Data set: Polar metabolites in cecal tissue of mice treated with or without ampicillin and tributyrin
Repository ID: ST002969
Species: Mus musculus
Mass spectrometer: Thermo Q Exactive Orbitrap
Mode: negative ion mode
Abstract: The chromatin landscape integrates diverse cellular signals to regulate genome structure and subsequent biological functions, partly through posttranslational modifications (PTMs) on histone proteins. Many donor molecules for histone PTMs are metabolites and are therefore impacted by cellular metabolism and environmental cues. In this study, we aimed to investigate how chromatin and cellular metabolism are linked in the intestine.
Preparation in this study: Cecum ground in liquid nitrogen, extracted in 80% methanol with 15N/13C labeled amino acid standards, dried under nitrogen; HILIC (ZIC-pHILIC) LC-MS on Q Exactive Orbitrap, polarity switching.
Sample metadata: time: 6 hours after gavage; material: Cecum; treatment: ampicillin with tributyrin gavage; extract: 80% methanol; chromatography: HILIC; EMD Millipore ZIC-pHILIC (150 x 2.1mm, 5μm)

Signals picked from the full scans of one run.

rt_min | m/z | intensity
2.86 | 436.283 | 3.0e5
2.86 | 127.113 | 2.8e5
2.86 | 215.093 | 2.8e5
2.86 | 207.060 | 2.7e5
2.86 | 200.129 | 2.6e5
2.86 | 91.022 | 2.6e5
2.86 | 329.233 | 2.5e5
2.86 | 228.160 | 2.5e5
2.86 | 255.088 | 2.4e5
2.86 | 328.162 | 2.4e5
2.86 | 297.134 | 2.3e5
2.86 | 343.140 | 2.2e5
2.86 | 101.061 | 2.1e5
2.86 | 214.145 | 2.1e5
2.86 | 185.082 | 2.0e5
2.86 | 375.185 | 2.0e5
2.86 | 343.213 | 1.9e5
2.86 | 409.236 | 1.9e5
2.86 | 72.991 | 1.9e5
2.86 | 249.078 | 1.8e5
2.86 | 202.054 | 1.7e5
2.86 | 261.134 | 1.7e5
2.86 | 175.061 | 1.7e5
2.86 | 280.122 | 1.6e5
2.86 | 175.098 | 1.6e5
2.86 | 173.082 | 1.6e5
2.86 | 182.046 | 1.5e5
2.86 | 288.620 | 1.5e5
2.86 | 171.067 | 1.4e5
2.86 | 127.076 | 1.4e5
2.86 | 186.113 | 1.3e5
2.86 | 199.098 | 1.3e5
2.86 | 201.077 | 1.3e5
2.86 | 331.249 | 1.3e5
2.86 | 304.112 | 1.1e5
2.86 | 279.614 | 1.1e5
2.86 | 285.207 | 1.1e5
2.86 | 217.108 | 1.1e5
2.86 | 327.218 | 1.1e5
2.86 | 189.113 | 1.0e5
2.86 | 220.077 | 1.0e5
2.86 | 149.061 | 9.9e4
2.86 | 360.239 | 9.9e4
2.86 | 206.082 | 9.9e4
2.86 | 275.150 | 9.4e4
2.86 | 216.124 | 9.4e4
2.86 | 185.028 | 9.4e4
2.86 | 201.113 | 9.3e4
2.86 | 213.077 | 9.2e4
2.86 | 110.025 | 9.0e4
2.86 | 155.071 | 8.8e4
2.86 | 229.108 | 8.7e4
2.86 | 61.008 | 8.7e4
2.86 | 231.124 | 8.4e4
2.86 | 186.078 | 8.3e4
2.86 | 213.113 | 7.9e4
2.86 | 289.130 | 7.9e4
2.86 | 325.202 | 7.8e4
2.86 | 243.124 | 7.7e4
2.86 | 207.012 | 7.7e4
2.86 | 183.103 | 7.4e4
2.86 | 152.072 | 7.1e4
2.86 | 127.051 | 6.8e4
2.86 | 103.040 | 6.5e4
2.86 | 227.129 | 6.4e4
2.86 | 227.093 | 6.4e4
2.86 | 211.098 | 6.2e4
2.86 | 203.093 | 6.1e4
2.86 | 309.207 | 5.9e4
2.86 | 241.108 | 5.6e4
2.86 | 214.108 | 5.6e4
2.86 | 140.072 | 5.0e4
2.86 | 128.072 | 5.0e4
2.86 | 162.023 | 4.9e4
2.86 | 257.103 | 4.9e4
2.86 | 271.166 | 4.8e4
2.86 | 111.045 | 4.5e4
2.86 | 183.066 | 4.5e4
2.86 | 125.097 | 4.4e4
2.86 | 155.035 | 4.3e4
2.86 | 203.129 | 4.3e4
2.86 | 243.087 | 4.3e4
2.86 | 286.622 | 4.3e4
2.86 | 238.108 | 4.2e4
2.86 | 79.957 | 4.1e4
2.86 | 127.040 | 4.1e4
2.86 | 255.124 | 4.1e4
2.86 | 283.192 | 4.0e4
2.86 | 231.087 | 3.9e4
2.86 | 197.082 | 3.9e4
2.86 | 435.251 | 3.9e4
2.86 | 277.129 | 3.8e4
2.86 | 245.139 | 3.8e4
2.86 | 144.103 | 3.7e4
2.86 | 137.024 | 3.6e4
2.86 | 229.072 | 3.6e4
2.87 | 572.326 | 3.7e5
2.87 | 570.342 | 3.6e5
2.87 | 463.284 | 3.5e5
2.87 | 513.904 | 3.1e5
2.87 | 438.271 | 3.1e5
2.87 | 466.294 | 2.9e5
2.87 | 592.361 | 2.8e5
2.87 | 604.326 | 2.7e5
2.87 | 483.117 | 2.7e5
2.87 | 562.315 | 2.5e5
2.87 | 492.310 | 2.5e5
2.87 | 522.356 | 2.4e5
2.87 | 617.274 | 2.3e5
2.87 | 579.321 | 2.2e5
2.87 | 450.299 | 2.2e5
2.87 | 447.311 | 2.2e5
2.87 | 552.367 | 2.0e5
2.87 | 644.292 | 1.9e5
2.87 | 457.236 | 1.8e5
2.87 | 715.231 | 1.8e5
2.87 | 664.420 | 1.8e5
2.87 | 511.274 | 1.5e5
2.87 | 793.438 | 1.4e5
2.89 | 311.090 | 3.1e5
2.89 | 253.051 | 2.3e5
2.89 | 187.061 | 1.5e5
2.89 | 204.124 | 1.4e5
2.89 | 236.093 | 1.1e5
2.89 | 127.001 | 1.0e5
2.89 | 190.054 | 9.2e4
2.89 | 157.052 | 8.9e4
2.89 | 184.098 | 8.8e4
2.89 | 225.161 | 8.3e4
2.89 | 179.011 | 8.1e4
2.89 | 130.087 | 7.4e4
2.89 | 199.061 | 6.8e4
2.89 | 245.103 | 6.6e4
2.89 | 185.046 | 6.4e4
2.89 | 226.108 | 6.2e4
2.89 | 285.126 | 5.9e4
2.89 | 270.125 | 5.7e4
2.89 | 119.035 | 5.3e4
2.89 | 223.109 | 4.8e4
2.89 | 241.119 | 4.7e4
2.89 | 158.082 | 3.9e4
2.90 | 554.285 | 3.1e5
2.90 | 673.481 | 2.6e5
2.90 | 494.362 | 1.8e5
2.90 | 468.250 | 1.7e5
2.90 | 511.327 | 1.3e5
2.92 | 72.991 | 1.4e5
2.92 | 93.009 | 5.6e4
2.92 | 143.035 | 5.3e4
2.92 | 99.009 | 5.0e4
2.93 | 816.577 | 1.1e5
2.93 | 652.456 | 9.9e4
2.93 | 519.244 | 7.6e4
2.93 | 669.452 | 7.3e4
2.95 | 128.035 | 3.0e5
2.95 | 121.052 | 1.1e5
2.95 | 105.046 | 9.5e4
2.96 | 672.469 | 1.7e5
2.96 | 697.481 | 1.6e5
2.96 | 814.558 | 6.6e4
2.96 | 873.672 | 4.5e4
2.98 | 91.030 | 1.9e5
2.98 | 97.041 | 1.7e5
2.98 | 120.057 | 1.5e5
2.98 | 135.971 | 1.1e5
2.98 | 122.036 | 8.2e4
2.98 | 134.072 | 7.2e4
2.98 | 108.020 | 7.2e4
2.98 | 170.082 | 6.8e4
2.98 | 117.929 | 4.4e4
2.98 | 67.030 | 4.3e4
2.98 | 301.238 | 4.2e4
2.98 | 177.078 | 4.1e4
2.98 | 140.047 | 3.7e4
2.98 | 189.078 | 3.7e4
3.01 | 102.056 | 3.2e5
3.01 | 116.929 | 2.8e5
3.01 | 134.895 | 1.6e5
3.01 | 146.046 | 1.1e5
3.01 | 111.009 | 7.7e4
3.01 | 96.970 | 7.0e4
3.01 | 156.067 | 5.5e4
3.01 | 123.902 | 4.9e4
3.01 | 188.093 | 4.2e4
3.01 | 125.024 | 3.7e4
3.01 | 144.057 | 3.6e4
3.02 | 779.582 | 4.7e4
3.04 | 169.098 | 2.0e5
3.04 | 72.991 | 1.4e5
3.04 | 126.031 | 5.2e4
3.04 | 116.035 | 4.4e4
3.07 | 99.009 | 4.3e4
3.07 | 105.961 | 3.6e4
3.08 | 833.610 | 8.6e4
3.08 | 605.406 | 7.2e4
3.08 | 681.297 | 3.9e4
3.11 | 66.010 | 1.2e5
3.11 | 69.009 | 7.6e4
3.11 | 84.991 | 6.7e4
3.11 | 60.978 | 4.6e4
3.11 | 136.892 | 4.5e4
3.11 | 162.067 | 4.3e4
3.11 | 93.009 | 4.2e4
3.11 | 780.591 | 5.4e4
3.14 | 56.996 | 4.1e4
3.14 | 239.165 | 3.8e4
3.14 | 100.041 | 3.7e4
3.14 | 754.574 | 4.3e4
3.17 | 851.564 | 5.8e4
3.20 | 61.008 | 1.3e5
3.20 | 729.564 | 7.9e4
3.20 | 866.507 | 3.9e4
3.23 | 76.012 | 3.7e5
3.23 | 60.931 | 5.5e4
3.23 | 99.009 | 4.0e4
3.23 | 61.054 | 3.8e4
3.23 | 447.134 | 8.2e4
3.26 | 128.072 | 5.6e4
3.26 | 124.040 | 4.3e4
3.26 | 763.512 | 1.1e5
3.29 | 72.992 | 1.4e5
3.29 | 60.977 | 1.3e5
3.29 | 116.072 | 7.4e4
3.32 | 77.013 | 1.2e5
3.32 | 61.008 | 1.1e5
3.32 | 794.570 | 4.4e4
3.35 | 99.009 | 4.7e4
3.35 | 717.528 | 8.3e4
3.35 | 769.557 | 4.0e4
3.38 | 112.052 | 2.9e5
3.38 | 96.970 | 5.3e4
3.39 | 772.528 | 1.5e5
3.39 | 850.560 | 1.0e5
3.39 | 712.490 | 5.2e4
3.41 | 61.009 | 1.4e5
3.41 | 211.084 | 4.6e4
3.42 | 720.498 | 2.5e5
3.42 | 739.512 | 1.1e5
3.42 | 725.534 | 1.1e5
3.44 | 153.019 | 1.2e5
3.44 | 122.036 | 6.7e4
3.44 | 131.036 | 6.6e4
3.44 | 217.033 | 5.0e4
3.45 | 751.548 | 2.6e5
3.45 | 741.528 | 1.5e5
3.45 | 773.533 | 1.0e5
3.45 | 801.549 | 7.5e4
3.47 | 60.977 | 1.3e5
3.47 | 72.992 | 8.7e4
3.47 | 166.081 | 5.8e4
3.47 | 105.989 | 4.3e4
3.48 | 714.509 | 2.5e5
3.48 | 765.527 | 1.3e5
3.48 | 509.289 | 8.4e4
3.51 | 555.273 | 1.9e5
3.51 | 852.576 | 1.3e5
3.51 | 816.540 | 9.0e4
3.51 | 503.265 | 6.2e4
3.51 | 756.555 | 5.6e4
3.51 | 840.539 | 5.2e4
3.53 | 213.150 | 5.0e4
3.53 | 95.986 | 4.3e4
3.53 | 103.999 | 3.9e4
3.54 | 792.541 | 1.6e5
3.54 | 843.560 | 1.3e5
3.54 | 715.512 | 1.2e5
3.54 | 768.551 | 1.2e5
3.56 | 122.036 | 8.7e4
3.56 | 141.019 | 3.7e4
3.57 | 844.571 | 2.4e5
3.57 | 621.401 | 1.4e5
3.57 | 471.332 | 7.1e4
3.57 | 817.544 | 4.8e4
3.59 | 125.036 | 2.4e5
3.59 | 202.054 | 1.4e5
3.59 | 61.008 | 1.4e5
3.59 | 269.045 | 1.2e5
3.59 | 149.994 | 8.5e4
3.59 | 93.009 | 6.3e4
3.59 | 137.083 | 4.8e4
3.60 | 736.491 | 7.5e4
3.60 | 871.591 | 7.2e4
3.60 | 866.556 | 6.2e4
3.63 | 91.030 | 2.6e5
3.63 | 131.037 | 1.3e5
3.63 | 162.067 | 6.2e4
3.63 | 152.046 | 3.9e4
3.63 | 507.273 | 1.4e5
3.63 | 699.520 | 6.2e4
3.66 | 199.043 | 1.3e5
3.66 | 788.581 | 5.4e4
3.66 | 515.305 | 3.7e4
3.69 | 60.977 | 1.4e5
3.69 | 116.035 | 4.4e4
3.69 | 775.547 | 1.1e5
3.69 | 466.308 | 9.3e4
3.72 | 483.273 | 8.8e4
3.72 | 737.495 | 5.0e4
3.75 | 723.481 | 7.4e4
3.78 | 121.030 | 9.6e4
3.78 | 144.992 | 6.7e4
3.78 | 195.030 | 4.0e4
3.81 | 114.936 | 5.5e4
3.81 | 93.009 | 4.6e4
3.84 | 114.056 | 5.7e4
3.84 | 60.931 | 5.3e4
3.84 | 61.054 | 3.7e4
3.84 | 137.941 | 3.7e4
3.85 | 723.981 | 1.0e5
3.85 | 710.472 | 4.6e4
3.87 | 100.946 | 3.6e5
3.87 | 125.036 | 2.5e5
3.87 | 114.020 | 9.1e4
3.90 | 72.992 | 1.6e5
3.90 | 187.134 | 1.3e5
3.90 | 129.092 | 1.2e5
3.93 | 363.018 | 1.7e5
3.96 | 131.036 | 3.8e5
3.96 | 147.068 | 3.7e5
3.96 | 157.052 | 3.3e5
3.96 | 171.068 | 3.1e5
3.96 | 186.078 | 2.9e5
3.96 | 159.068 | 2.9e5
3.96 | 163.062 | 2.7e5
3.96 | 150.067 | 2.7e5
3.96 | 123.056 | 2.6e5
3.96 | 148.052 | 2.5e5
3.96 | 96.057 | 2.4e5
3.96 | 108.057 | 2.2e5
3.96 | 105.046 | 2.1e5
3.96 | 138.067 | 2.0e5
3.96 | 172.063 | 1.9e5
3.96 | 90.010 | 1.9e5
3.96 | 108.020 | 1.7e5
3.96 | 173.083 | 1.7e5
3.96 | 177.078 | 1.6e5
3.96 | 144.057 | 1.5e5
3.96 | 116.025 | 1.4e5
3.96 | 146.072 | 1.4e5
3.96 | 198.078 | 1.4e5
3.96 | 149.047 | 1.3e5
3.96 | 104.026 | 1.3e5
3.96 | 213.089 | 1.2e5
3.96 | 61.008 | 1.2e5
3.96 | 135.068 | 1.1e5
3.96 | 162.078 | 1.1e5
3.96 | 93.009 | 1.1e5
3.96 | 184.063 | 1.0e5
3.96 | 94.041 | 1.0e5
3.96 | 200.094 | 1.0e5
3.96 | 174.078 | 9.8e4
3.96 | 160.063 | 9.4e4
3.96 | 189.078 | 9.3e4
3.96 | 119.061 | 9.1e4
3.96 | 202.073 | 8.9e4
3.96 | 137.036 | 8.3e4
3.96 | 225.089 | 8.2e4
3.96 | 191.057 | 7.8e4
3.96 | 150.031 | 7.8e4
3.96 | 146.036 | 7.2e4
3.96 | 164.047 | 6.8e4
3.96 | 120.020 | 6.6e4
3.96 | 117.020 | 6.6e4
3.96 | 123.068 | 6.5e4
3.96 | 253.108 | 6.2e4
3.96 | 158.047 | 6.2e4
3.96 | 164.083 | 6.1e4
3.96 | 165.019 | 6.1e4
3.96 | 188.094 | 6.0e4
3.96 | 190.073 | 5.9e4
3.96 | 173.047 | 5.9e4
3.96 | 79.030 | 5.8e4
3.96 | 166.062 | 5.7e4
3.96 | 214.073 | 5.3e4
3.96 | 185.083 | 5.0e4
3.96 | 152.046 | 4.9e4
3.96 | 204.089 | 4.9e4
3.96 | 139.051 | 4.8e4
3.96 | 137.047 | 4.7e4
3.96 | 188.058 | 4.6e4
3.96 | 93.046 | 4.5e4
3.96 | 111.056 | 4.3e4
3.96 | 100.041 | 4.1e4
3.97 | 538.321 | 1.7e5
3.99 | 60.977 | 1.3e5
4.00 | 724.988 | 1.0e5
4.00 | 711.478 | 5.0e4
4.00 | 870.557 | 4.5e4
4.00 | 761.547 | 4.3e4
4.02 | 172.991 | 1.7e5
4.05 | 314.034 | 7.0e4
4.06 | 871.573 | 7.8e4
4.06 | 749.574 | 6.2e4
4.06 | 867.538 | 5.5e4
4.09 | 155.071 | 1.1e5
4.09 | 187.098 | 6.2e4
4.09 | 169.087 | 4.2e4
4.12 | 134.036 | 3.0e5
4.12 | 66.010 | 2.9e5
4.12 | 95.025 | 2.3e5
